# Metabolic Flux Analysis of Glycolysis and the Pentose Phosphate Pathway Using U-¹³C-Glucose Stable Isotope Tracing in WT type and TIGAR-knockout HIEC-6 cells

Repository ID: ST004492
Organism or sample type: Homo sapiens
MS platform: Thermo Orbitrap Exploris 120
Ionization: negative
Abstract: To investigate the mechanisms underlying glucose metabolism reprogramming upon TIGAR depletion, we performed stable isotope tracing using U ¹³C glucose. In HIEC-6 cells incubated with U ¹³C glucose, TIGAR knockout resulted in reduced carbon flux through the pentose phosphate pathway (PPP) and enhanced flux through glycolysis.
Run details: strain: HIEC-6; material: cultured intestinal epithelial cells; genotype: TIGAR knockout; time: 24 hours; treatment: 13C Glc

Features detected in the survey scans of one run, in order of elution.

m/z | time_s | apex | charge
236.9528 | 363 | 8.4e5 | -
191.9839 | 363 | 7.2e5 | 1
133.0143 | 363 | 6.2e5 | -
194.9105 | 363 | 2.6e5 | -
168.0431 | 363 | 1.9e6 | 1
158.9391 | 363 | 1.3e6 | 1
541.0856 | 363 | 6.0e5 | 1
135.0209 | 363 | 2.7e5 | -
191.0198 | 363 | 2.2e5 | -
196.8948 | 364 | 6.7e5 | -
242.0799 | 364 | 4.4e5 | 1
115.0037 | 364 | 2.2e5 | -
176.8953 | 364 | 1.1e6 | -
304.9791 | 364 | 4.4e5 | 1
196.9100 | 364 | 3.9e5 | -
168.0431 | 364 | 1.8e6 | -
114.9341 | 365 | 8.4e5 | -
168.9893 | 365 | 5.0e5 | -
130.0874 | 365 | 2.1e5 | -
177.9031 | 365 | 4.1e5 | -
238.9129 | 365 | 2.2e5 | -
117.9287 | 365 | 2.0e6 | -
192.9114 | 365 | 1.5e6 | -
265.0426 | 366 | 9.6e5 | -
327.0704 | 366 | 2.8e5 | -
331.9276 | 366 | 2.8e5 | -
364.9677 | 367 | 3.8e5 | -
316.8900 | 367 | 3.5e5 | 1
199.8510 | 367 | 1.3e6 | -
135.8948 | 367 | 9.4e5 | 1
274.8722 | 367 | 4.4e5 | -
197.8949 | 367 | 3.2e5 | -
200.8512 | 367 | 3.0e5 | -
216.8469 | 367 | 2.1e5 | -
236.9768 | 367 | 3.8e5 | 1
293.8367 | 367 | 2.8e5 | 1
178.8843 | 368 | 3.0e5 | -
518.1133 | 368 | 2.2e5 | -
374.7973 | 368 | 2.0e5 | 1
257.8450 | 368 | 1.5e6 | -
